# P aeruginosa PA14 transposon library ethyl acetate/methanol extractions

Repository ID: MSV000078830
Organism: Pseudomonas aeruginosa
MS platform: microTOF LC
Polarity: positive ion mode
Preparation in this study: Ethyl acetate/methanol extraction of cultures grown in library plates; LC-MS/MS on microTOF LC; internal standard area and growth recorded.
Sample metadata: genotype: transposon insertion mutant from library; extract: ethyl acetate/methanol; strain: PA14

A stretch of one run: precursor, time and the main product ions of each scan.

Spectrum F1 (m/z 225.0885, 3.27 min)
152.053 / 65
153.040 / 62
162.097 / 40
170.062 / 55
179.063 / 999
180.066 / 190
183.081 / 63
207.056 / 395
208.061 / 48

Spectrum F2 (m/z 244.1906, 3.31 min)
159.072 / 999
172.076 / 497
175.064 / 134
184.083 / 400
185.086 / 124
186.056 / 193
196.086 / 189
199.061 / 134
202.175 / 143
214.102 / 134

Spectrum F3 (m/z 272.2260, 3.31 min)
143.106 / 240
159.076 / 333
168.076 / 217
172.075 / 263
175.078 / 256
183.072 / 201
184.080 / 999
185.081 / 356
202.100 / 240
270.190 / 372

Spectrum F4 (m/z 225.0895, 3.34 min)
152.052 / 81
153.049 / 52
171.058 / 52
179.064 / 999
180.067 / 154
197.075 / 48
207.058 / 283
208.061 / 73

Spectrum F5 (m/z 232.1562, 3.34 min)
130.066 / 282
144.048 / 133
158.071 / 153
159.070 / 999
162.055 / 727
172.081 / 183
173.087 / 249
175.067 / 173
186.095 / 926
187.105 / 116

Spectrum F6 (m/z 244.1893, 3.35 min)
146.065 / 177
159.069 / 999
160.067 / 243
162.060 / 166
169.085 / 166
172.078 / 304
173.090 / 359
184.083 / 331
185.096 / 182
242.158 / 226

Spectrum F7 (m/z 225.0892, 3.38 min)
152.053 / 96
153.051 / 60
170.063 / 51
171.059 / 56
179.064 / 999
180.066 / 212
197.075 / 50
207.059 / 103

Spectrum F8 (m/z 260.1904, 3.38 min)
147.071 / 124
158.063 / 88
159.071 / 590
160.075 / 173
162.058 / 88
175.067 / 999
176.071 / 134
186.087 / 124
188.074 / 103
258.181 / 75

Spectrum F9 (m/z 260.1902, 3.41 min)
130.066 / 90
146.063 / 137
147.071 / 246
159.070 / 440
160.078 / 94
172.080 / 90
175.066 / 999
176.069 / 164
186.089 / 126
188.071 / 158

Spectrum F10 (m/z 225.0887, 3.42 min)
125.084 / 42
153.053 / 80
179.065 / 999
180.064 / 117
197.071 / 94
207.060 / 248

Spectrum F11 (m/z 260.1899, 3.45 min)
146.063 / 134
147.071 / 140
159.070 / 486
160.072 / 83
172.077 / 173
175.065 / 999
176.069 / 106
186.091 / 135
188.073 / 329
258.169 / 96

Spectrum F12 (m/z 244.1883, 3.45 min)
158.050 / 168
159.071 / 999
160.082 / 229
168.084 / 175
172.080 / 545
175.064 / 202
184.081 / 305
185.079 / 191
212.120 / 156
242.153 / 168

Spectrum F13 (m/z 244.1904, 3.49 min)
159.071 / 999
160.074 / 171
162.057 / 180
168.087 / 140
172.077 / 516
174.096 / 76
184.080 / 331
186.063 / 112
198.098 / 121
242.161 / 174

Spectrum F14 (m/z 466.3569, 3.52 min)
158.083 / 405
159.116 / 491
185.136 / 239
199.152 / 300
211.152 / 306
227.151 / 393
319.245 / 482
337.258 / 999
412.290 / 772
413.292 / 278

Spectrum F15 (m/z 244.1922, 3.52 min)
121.047 / 79
158.060 / 144
159.071 / 999
160.080 / 103
172.079 / 301
175.072 / 112
184.076 / 265
186.065 / 121
187.053 / 81
242.155 / 171

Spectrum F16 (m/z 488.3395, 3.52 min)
212.938 / 804
228.022 / 512
242.094 / 560
246.818 / 658
301.185 / 560
341.124 / 536
413.278 / 999
470.062 / 658
470.303 / 999
471.002 / 658

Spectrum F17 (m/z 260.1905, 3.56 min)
146.063 / 95
147.068 / 185
159.072 / 389
160.072 / 78
162.059 / 170
172.079 / 140
175.066 / 999
176.070 / 101
186.093 / 208
188.071 / 268

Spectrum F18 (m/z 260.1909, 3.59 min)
146.062 / 170
147.070 / 218
159.070 / 533
162.063 / 122
172.082 / 200
175.066 / 999
176.070 / 171
186.093 / 227
188.074 / 256
189.080 / 92

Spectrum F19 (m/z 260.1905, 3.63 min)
146.062 / 136
147.071 / 134
159.071 / 368
162.059 / 127
172.080 / 140
175.066 / 999
176.070 / 107
186.091 / 166
188.073 / 209
258.163 / 57

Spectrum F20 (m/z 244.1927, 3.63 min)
120.040 / 48
159.070 / 999
160.077 / 140
168.078 / 79
172.079 / 336
173.082 / 86
184.079 / 122
185.087 / 82
186.089 / 62
242.156 / 159

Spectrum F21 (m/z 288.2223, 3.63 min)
159.070 / 400
160.080 / 278
162.057 / 187
172.074 / 321
184.079 / 180
201.082 / 245
269.173 / 173
270.190 / 999
271.192 / 296
286.184 / 786

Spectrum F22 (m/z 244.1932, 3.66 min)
159.071 / 999
160.075 / 96
168.087 / 59
172.079 / 180
173.084 / 41
184.079 / 150
185.081 / 52
186.095 / 139
242.155 / 75

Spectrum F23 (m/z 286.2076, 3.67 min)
146.065 / 328
159.068 / 999
172.078 / 562
173.079 / 336
175.067 / 679
185.082 / 570
198.093 / 898
200.084 / 351
203.084 / 359
270.187 / 687

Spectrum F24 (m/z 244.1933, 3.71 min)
130.070 / 63
159.071 / 999
160.075 / 243
168.081 / 101
172.080 / 491
173.084 / 72
175.063 / 95
184.079 / 252
185.085 / 270
242.151 / 71

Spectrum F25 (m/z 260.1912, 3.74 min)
146.067 / 168
147.071 / 166
158.065 / 213
159.071 / 902
162.058 / 309
172.078 / 268
173.081 / 150
175.067 / 999
186.095 / 342
188.076 / 257

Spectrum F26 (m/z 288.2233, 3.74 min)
146.063 / 71
159.071 / 400
160.073 / 117
172.079 / 149
183.067 / 87
184.078 / 125
186.093 / 120
198.090 / 139
270.190 / 999
271.193 / 180

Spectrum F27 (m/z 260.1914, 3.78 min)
146.064 / 196
147.071 / 223
158.064 / 241
159.070 / 995
162.057 / 169
172.078 / 195
175.066 / 999
176.072 / 155
186.093 / 503
188.072 / 223

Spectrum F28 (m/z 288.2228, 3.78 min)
159.070 / 615
162.056 / 359
172.075 / 456
175.065 / 410
184.077 / 533
185.083 / 353
186.066 / 359
198.092 / 548
270.192 / 999
286.191 / 615

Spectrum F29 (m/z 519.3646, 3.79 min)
175.055 / 46
202.021 / 53
210.933 / 57
258.156 / 152
260.166 / 999
261.165 / 178
273.210 / 43
285.185 / 90

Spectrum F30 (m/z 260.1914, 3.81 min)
146.064 / 202
147.070 / 264
159.071 / 659
162.058 / 253
172.079 / 179
175.066 / 999
176.070 / 199
186.091 / 363
188.074 / 148
258.155 / 130

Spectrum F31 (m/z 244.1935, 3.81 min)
159.071 / 999
160.075 / 108
172.078 / 248
173.085 / 84
175.063 / 72
184.078 / 592
185.086 / 237
186.090 / 97
198.098 / 73
242.156 / 430

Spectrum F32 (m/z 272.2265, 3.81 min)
159.072 / 646
168.080 / 66
172.077 / 626
173.084 / 110
175.063 / 113
184.080 / 571
185.085 / 523
186.091 / 277
198.094 / 143
270.190 / 999

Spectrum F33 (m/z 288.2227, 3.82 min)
146.064 / 284
147.069 / 333
158.063 / 513
159.066 / 567
162.059 / 418
175.063 / 999
176.071 / 445
184.076 / 585
198.093 / 882
286.184 / 940

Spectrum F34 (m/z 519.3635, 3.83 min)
163.072 / 84
185.087 / 75
187.096 / 65
257.945 / 60
258.154 / 254
260.167 / 999
261.173 / 284
272.203 / 134
286.921 / 62
354.064 / 65

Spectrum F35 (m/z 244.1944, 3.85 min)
159.071 / 999
160.075 / 172
172.078 / 298
173.085 / 99
184.078 / 83
185.086 / 65
242.156 / 98

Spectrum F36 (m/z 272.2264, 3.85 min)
159.071 / 867
168.089 / 123
172.080 / 586
173.086 / 111
175.070 / 161
184.080 / 566
185.085 / 397
186.091 / 118
198.096 / 102
270.189 / 999

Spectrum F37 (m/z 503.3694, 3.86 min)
244.171 / 999
245.176 / 109
260.168 / 219

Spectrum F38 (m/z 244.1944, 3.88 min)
159.072 / 999
160.075 / 135
172.079 / 320
173.083 / 91
186.060 / 58

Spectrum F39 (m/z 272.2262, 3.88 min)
130.068 / 75
159.070 / 849
160.074 / 90
172.079 / 368
173.084 / 98
175.067 / 157
184.077 / 557
185.085 / 240
186.092 / 206
270.190 / 999

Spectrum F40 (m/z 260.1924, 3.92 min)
146.064 / 139
147.070 / 185
159.071 / 711
160.076 / 113
162.058 / 242
172.080 / 193
175.066 / 999
176.071 / 157
186.094 / 342
188.074 / 178

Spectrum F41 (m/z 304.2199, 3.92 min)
158.063 / 116
159.069 / 247
173.087 / 65
175.064 / 68
184.079 / 107
188.073 / 126
198.096 / 137
199.093 / 83
286.183 / 999
287.191 / 293

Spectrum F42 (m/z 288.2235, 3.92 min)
146.063 / 279
158.062 / 256
159.073 / 770
172.082 / 273
175.066 / 999
188.076 / 217
198.095 / 558
202.112 / 182
270.191 / 273
286.186 / 576

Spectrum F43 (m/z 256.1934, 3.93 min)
158.061 / 175
159.070 / 930
162.061 / 297
172.076 / 278
174.062 / 162
175.068 / 999
184.081 / 183
186.065 / 419
198.100 / 183
202.085 / 151

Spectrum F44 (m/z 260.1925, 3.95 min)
147.071 / 135
158.063 / 154
159.072 / 999
160.075 / 152
162.058 / 328
172.079 / 263
175.067 / 464
176.071 / 111
186.094 / 571
188.074 / 95

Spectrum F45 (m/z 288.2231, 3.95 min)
159.071 / 952
160.072 / 167
162.056 / 247
172.076 / 334
175.069 / 337
184.077 / 387
186.076 / 170
188.073 / 352
198.098 / 331
286.185 / 999

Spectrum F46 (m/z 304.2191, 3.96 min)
146.063 / 195
160.075 / 122
174.061 / 70
175.061 / 274
176.075 / 160
186.066 / 131
200.078 / 70
256.178 / 98
286.185 / 999
287.194 / 225

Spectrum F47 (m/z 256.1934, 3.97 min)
146.065 / 214
159.069 / 434
162.059 / 132
172.085 / 166
175.065 / 999
184.082 / 158
185.087 / 130
186.067 / 414
188.070 / 237
216.102 / 112

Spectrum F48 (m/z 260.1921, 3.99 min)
146.063 / 179
147.071 / 234
158.064 / 62
159.072 / 273
162.059 / 85
172.080 / 97
175.067 / 999
176.070 / 195
186.089 / 112
188.074 / 293

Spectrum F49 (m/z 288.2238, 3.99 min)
146.062 / 189
159.072 / 480
172.079 / 197
175.065 / 738
176.069 / 292
184.079 / 218
186.065 / 228
188.072 / 192
198.091 / 215
286.186 / 999

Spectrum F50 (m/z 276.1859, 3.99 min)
146.062 / 86
159.069 / 404
160.079 / 122
175.066 / 822
176.068 / 171
177.068 / 101
188.074 / 189
202.090 / 143
273.204 / 138
274.186 / 999

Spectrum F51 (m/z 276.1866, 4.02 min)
146.061 / 127
158.064 / 79
159.068 / 175
162.056 / 120
175.065 / 939
176.070 / 109
188.071 / 143
202.086 / 183
273.202 / 126
274.184 / 999

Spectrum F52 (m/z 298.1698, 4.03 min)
150.973 / 134
158.064 / 183
159.069 / 999
172.076 / 250
173.080 / 77
188.073 / 91
202.107 / 120
211.108 / 96
212.105 / 115
296.228 / 77

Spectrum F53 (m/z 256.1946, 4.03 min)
146.063 / 363
147.073 / 165
159.072 / 203
172.078 / 123
175.065 / 999
184.077 / 148
186.055 / 726
188.074 / 399
200.077 / 177
202.089 / 114

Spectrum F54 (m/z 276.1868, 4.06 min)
148.076 / 177
159.072 / 151
160.070 / 135
175.066 / 947
176.070 / 161
186.091 / 106
188.071 / 176
189.077 / 74
202.097 / 98
274.186 / 999

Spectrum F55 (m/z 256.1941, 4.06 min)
146.065 / 386
158.065 / 101
159.070 / 299
172.078 / 138
175.065 / 869
184.082 / 248
185.088 / 108
186.058 / 999
188.073 / 256
198.097 / 125

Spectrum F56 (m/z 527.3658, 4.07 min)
159.076 / 97
174.070 / 68
185.088 / 132
211.128 / 85
258.192 / 79
270.186 / 999
272.208 / 85
357.191 / 115
359.193 / 65
381.263 / 106

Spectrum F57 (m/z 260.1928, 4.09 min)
146.064 / 191
147.073 / 246
175.069 / 999
176.071 / 170
188.076 / 235
189.082 / 79

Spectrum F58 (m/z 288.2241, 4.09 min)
159.069 / 999
162.063 / 286
175.069 / 954
176.072 / 531
184.080 / 622
186.081 / 269
188.073 / 368
198.096 / 418
199.098 / 305
286.189 / 886

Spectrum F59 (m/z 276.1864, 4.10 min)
147.075 / 205
159.071 / 227
162.057 / 132
175.066 / 999
176.073 / 140
188.076 / 157
189.081 / 83
202.086 / 121
273.205 / 222
274.185 / 877

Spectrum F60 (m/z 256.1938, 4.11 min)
146.063 / 185
147.071 / 206
159.071 / 200
172.076 / 106
175.067 / 999
184.082 / 201
185.086 / 89
186.059 / 407
188.074 / 192
202.093 / 126

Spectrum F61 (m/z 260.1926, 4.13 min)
146.064 / 183
147.071 / 226
175.067 / 999
176.070 / 227
188.074 / 266
189.081 / 57

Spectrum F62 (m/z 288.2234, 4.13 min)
159.071 / 775
160.074 / 235
162.057 / 180
172.077 / 375
175.064 / 999
176.068 / 192
184.078 / 328
186.084 / 185
198.095 / 398
286.184 / 997

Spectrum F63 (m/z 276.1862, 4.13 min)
146.066 / 152
147.075 / 81
159.071 / 189
160.072 / 80
172.079 / 71
175.066 / 534
176.074 / 140
188.078 / 111
273.202 / 100
274.187 / 999

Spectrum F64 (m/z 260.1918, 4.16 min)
146.063 / 126
147.071 / 188
159.070 / 100
172.079 / 43
175.066 / 999
176.070 / 125
186.059 / 82
188.073 / 205
258.185 / 172

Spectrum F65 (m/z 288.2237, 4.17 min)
158.063 / 278
159.070 / 999
172.077 / 323
175.065 / 698
184.079 / 359
186.087 / 272
188.071 / 193
198.094 / 264
200.072 / 201
286.183 / 958

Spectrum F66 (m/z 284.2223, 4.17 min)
158.061 / 368
159.071 / 712
162.058 / 485
172.081 / 519
175.064 / 719
183.071 / 719
184.079 / 691
186.058 / 561
198.095 / 999
200.072 / 457

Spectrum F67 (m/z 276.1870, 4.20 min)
146.062 / 77
147.071 / 115
159.072 / 209
175.065 / 999
176.067 / 122
188.074 / 195
189.081 / 76
202.087 / 182
273.210 / 122
274.186 / 912

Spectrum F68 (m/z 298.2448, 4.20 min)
146.064 / 145
159.072 / 757
160.076 / 221
171.063 / 141
172.079 / 999
173.078 / 181
175.072 / 177
184.074 / 230
210.095 / 189
296.211 / 403

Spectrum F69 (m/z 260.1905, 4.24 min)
146.062 / 169
147.070 / 136
174.058 / 67
175.065 / 999
176.071 / 88
186.058 / 707
187.060 / 149
188.073 / 251
202.087 / 58
258.154 / 519

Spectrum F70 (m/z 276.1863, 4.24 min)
146.066 / 60
159.071 / 239
162.058 / 107
172.077 / 76
175.065 / 593
176.069 / 81
186.098 / 47
188.071 / 74
273.209 / 132
274.186 / 999

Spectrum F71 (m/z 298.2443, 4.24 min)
158.065 / 139
159.071 / 741
172.081 / 999
173.085 / 216
185.090 / 199
186.098 / 176
196.077 / 162
200.111 / 159
224.107 / 125
296.207 / 179

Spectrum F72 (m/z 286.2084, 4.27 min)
159.072 / 999
162.060 / 183
172.079 / 419
175.067 / 600
183.071 / 231
184.079 / 458
186.086 / 399
188.075 / 279
198.095 / 527
199.099 / 228

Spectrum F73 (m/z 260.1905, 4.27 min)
146.061 / 161
147.071 / 258
174.062 / 65
175.065 / 999
176.071 / 219
186.056 / 603
187.064 / 100
188.073 / 244
200.073 / 59
258.154 / 504

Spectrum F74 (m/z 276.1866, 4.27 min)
146.064 / 121
147.073 / 63
159.070 / 86
160.074 / 147
162.061 / 51
173.084 / 56
175.065 / 493
188.074 / 102
273.207 / 220
274.187 / 999

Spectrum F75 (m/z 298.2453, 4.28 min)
146.062 / 163
159.072 / 976
160.078 / 381
172.079 / 999
173.088 / 400
186.093 / 367
197.087 / 153
198.094 / 260
214.120 / 191
296.213 / 321

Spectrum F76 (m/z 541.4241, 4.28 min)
270.189 / 999
271.190 / 144
272.204 / 622
273.210 / 158
286.184 / 64

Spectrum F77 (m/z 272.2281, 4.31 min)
159.072 / 838
160.076 / 143
168.084 / 109
172.079 / 523
173.084 / 128
184.080 / 666
185.086 / 422
186.093 / 179
198.094 / 58
270.190 / 999

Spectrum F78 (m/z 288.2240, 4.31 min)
159.070 / 999
160.077 / 170
162.058 / 309
172.079 / 210
175.066 / 541
184.079 / 190
186.087 / 287
188.073 / 183
198.095 / 309
286.184 / 863

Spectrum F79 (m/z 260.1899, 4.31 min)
146.062 / 146
147.068 / 104
174.054 / 56
175.065 / 999
176.069 / 145
186.058 / 385
188.071 / 291
189.081 / 102
202.087 / 91
258.152 / 316

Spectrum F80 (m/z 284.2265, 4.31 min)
158.062 / 349
159.070 / 977
172.078 / 520
174.062 / 257
175.065 / 719
184.078 / 729
186.064 / 516
188.074 / 284
198.096 / 999
226.126 / 269

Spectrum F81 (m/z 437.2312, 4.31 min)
184.144 / 594
217.097 / 864
229.150 / 999
235.084 / 513
240.974 / 594
291.007 / 621
331.214 / 648
421.679 / 621
433.183 / 999

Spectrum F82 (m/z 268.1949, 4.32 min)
159.071 / 371
168.086 / 111
172.080 / 206
184.079 / 999
185.086 / 580
186.093 / 144
198.095 / 103

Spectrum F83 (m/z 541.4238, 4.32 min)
184.082 / 71
270.191 / 999
271.191 / 171
272.203 / 835
273.209 / 188

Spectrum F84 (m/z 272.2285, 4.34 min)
159.072 / 864
160.075 / 148
168.082 / 67
172.079 / 402
173.084 / 84
184.080 / 545
185.085 / 263
186.092 / 133
198.095 / 67
270.189 / 999

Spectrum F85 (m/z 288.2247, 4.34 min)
158.064 / 128
159.071 / 999
160.077 / 202
162.059 / 300
172.078 / 370
175.065 / 423
176.071 / 137
184.079 / 190
198.095 / 268
286.185 / 660

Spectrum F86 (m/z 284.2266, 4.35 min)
158.064 / 371
159.071 / 833
162.060 / 278
172.078 / 459
175.065 / 827
184.080 / 999
185.084 / 377
186.064 / 462
198.097 / 992
240.148 / 279

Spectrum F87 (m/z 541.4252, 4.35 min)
159.074 / 41
270.190 / 999
271.194 / 109
272.205 / 672
273.210 / 107

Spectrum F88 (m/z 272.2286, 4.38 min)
159.072 / 902
160.076 / 196
168.085 / 132
172.079 / 492
173.083 / 118
175.066 / 131
184.079 / 677
185.085 / 415
186.091 / 215
270.189 / 999

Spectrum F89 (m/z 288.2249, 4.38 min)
159.071 / 999
160.076 / 192
162.059 / 375
172.078 / 301
175.066 / 457
184.078 / 332
186.090 / 309
188.074 / 191
198.094 / 452
286.185 / 995

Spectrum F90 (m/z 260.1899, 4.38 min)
146.062 / 116
147.070 / 190
174.061 / 59
175.066 / 999
176.072 / 122
186.064 / 65
187.063 / 77
188.074 / 292
189.083 / 76
258.151 / 162

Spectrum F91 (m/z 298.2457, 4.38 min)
159.072 / 881
160.076 / 298
172.078 / 999
173.085 / 169
184.084 / 80
185.079 / 133
186.090 / 91
198.098 / 100
226.129 / 131
296.205 / 258

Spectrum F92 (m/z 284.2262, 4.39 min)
158.063 / 268
159.071 / 436
162.058 / 306
175.067 / 232
183.071 / 204
184.080 / 804
185.085 / 279
186.064 / 215
198.094 / 999
212.111 / 289

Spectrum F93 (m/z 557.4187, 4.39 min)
159.067 / 77
270.187 / 802
271.192 / 105
272.202 / 683
273.201 / 103
284.208 / 93
286.185 / 999
287.185 / 134
288.198 / 349
289.212 / 68

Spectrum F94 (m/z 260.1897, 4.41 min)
105.049 / 49
118.071 / 62
146.064 / 171
147.071 / 275
175.065 / 999
176.068 / 146
186.054 / 281
188.070 / 136
189.085 / 57
258.159 / 49

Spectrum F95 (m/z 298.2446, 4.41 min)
159.070 / 999
160.073 / 209
172.079 / 990
173.084 / 441
184.078 / 160
186.096 / 136
198.097 / 124
199.102 / 107
212.109 / 138
296.204 / 342

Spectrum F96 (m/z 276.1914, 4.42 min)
175.067 / 317
176.070 / 78
188.076 / 93
273.208 / 140
274.186 / 999

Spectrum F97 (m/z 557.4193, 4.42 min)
184.075 / 42
270.189 / 999
271.195 / 87
272.204 / 545
273.207 / 96
284.200 / 216
285.210 / 49
286.185 / 288
287.188 / 76
288.198 / 314

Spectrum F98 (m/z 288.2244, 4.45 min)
146.064 / 150
159.071 / 999
160.074 / 155
162.056 / 219
172.079 / 163
175.067 / 712
176.068 / 117
186.090 / 287
188.075 / 190
286.186 / 389

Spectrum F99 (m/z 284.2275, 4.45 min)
159.071 / 921
160.078 / 255
172.079 / 550
175.066 / 606
184.077 / 386
185.085 / 236
186.061 / 999
188.075 / 331
198.094 / 456
199.099 / 340

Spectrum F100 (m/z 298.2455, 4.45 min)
145.057 / 98
159.071 / 999
172.080 / 739
173.084 / 228
183.071 / 99
184.087 / 90
185.088 / 96
186.090 / 109
198.096 / 162
296.201 / 165

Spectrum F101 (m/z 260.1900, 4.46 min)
146.063 / 74
147.072 / 196
159.074 / 104
162.049 / 72
175.064 / 999
176.070 / 198
186.052 / 127
188.075 / 275
189.077 / 102
200.082 / 95

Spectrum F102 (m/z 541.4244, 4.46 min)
270.190 / 496
271.192 / 74
272.205 / 999
273.207 / 116

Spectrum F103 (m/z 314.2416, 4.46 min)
83.091 / 237
118.078 / 192
159.070 / 999
160.078 / 265
172.082 / 316
175.069 / 485
184.081 / 203
188.077 / 288
198.095 / 299
199.102 / 226

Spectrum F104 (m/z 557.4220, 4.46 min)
270.191 / 342
271.190 / 46
272.206 / 999
273.212 / 163
284.207 / 88
285.216 / 47
286.210 / 52
288.200 / 336

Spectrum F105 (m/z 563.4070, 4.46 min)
159.077 / 62
270.195 / 144
272.203 / 999
273.211 / 290
288.195 / 283
289.211 / 139
292.172 / 144
294.187 / 453
364.104 / 96
456.168 / 74

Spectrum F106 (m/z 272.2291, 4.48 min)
159.072 / 999
160.076 / 166
168.084 / 53
172.080 / 559
173.085 / 108
184.079 / 310
185.085 / 154
186.091 / 88
270.189 / 462

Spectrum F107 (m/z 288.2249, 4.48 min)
146.063 / 135
147.071 / 120
159.071 / 999
162.059 / 281
172.079 / 261
175.067 / 828
176.071 / 117
186.088 / 294
188.074 / 238
286.186 / 348

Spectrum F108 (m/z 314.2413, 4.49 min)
158.060 / 468
159.069 / 943
160.073 / 768
162.055 / 531
172.080 / 711
175.066 / 570
184.080 / 999
185.083 / 372
188.077 / 846
198.098 / 643

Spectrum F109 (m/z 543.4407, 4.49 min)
270.187 / 275
271.191 / 60
272.204 / 999
273.205 / 180

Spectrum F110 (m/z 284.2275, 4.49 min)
146.063 / 311
147.070 / 166
159.073 / 576
172.075 / 186
174.063 / 188
175.065 / 999
184.081 / 280
186.056 / 724
188.072 / 324
202.090 / 168

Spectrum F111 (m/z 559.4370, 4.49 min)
159.069 / 45
162.065 / 54
253.878 / 43
270.188 / 296
271.193 / 232
272.207 / 999
273.205 / 192
288.199 / 686
289.209 / 130
378.374 / 50

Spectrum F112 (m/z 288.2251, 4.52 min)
158.063 / 112
159.072 / 999
160.074 / 137
162.058 / 248
172.080 / 235
175.067 / 464
176.071 / 98
186.092 / 379
188.075 / 132
286.188 / 173

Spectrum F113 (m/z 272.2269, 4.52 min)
159.072 / 929
160.076 / 165
168.084 / 95
172.079 / 632
173.084 / 196
175.067 / 132
184.080 / 553
185.086 / 476
186.062 / 150
270.189 / 999

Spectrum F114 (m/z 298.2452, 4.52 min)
145.056 / 50
158.065 / 71
159.071 / 999
160.077 / 145
172.079 / 833
173.084 / 195
184.079 / 73
186.096 / 76
198.095 / 75
296.205 / 128

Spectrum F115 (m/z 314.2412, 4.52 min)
158.065 / 564
159.070 / 999
162.056 / 450
172.078 / 672
174.061 / 273
175.065 / 879
184.076 / 471
185.086 / 234
210.096 / 228
312.201 / 216

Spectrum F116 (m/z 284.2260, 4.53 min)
146.063 / 410
147.069 / 213
159.070 / 665
172.082 / 158
174.058 / 251
175.066 / 965
176.070 / 150
184.081 / 183
186.059 / 999
188.074 / 294

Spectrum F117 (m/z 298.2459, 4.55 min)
158.063 / 57
159.071 / 999
160.076 / 149
172.080 / 789
173.086 / 202
184.078 / 149
185.088 / 59
198.095 / 82
210.093 / 59
296.205 / 183

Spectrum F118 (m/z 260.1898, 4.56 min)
146.068 / 151
147.069 / 358
159.068 / 114
162.065 / 68
175.065 / 999
176.071 / 186
186.056 / 143
188.073 / 360
189.083 / 66
258.149 / 161
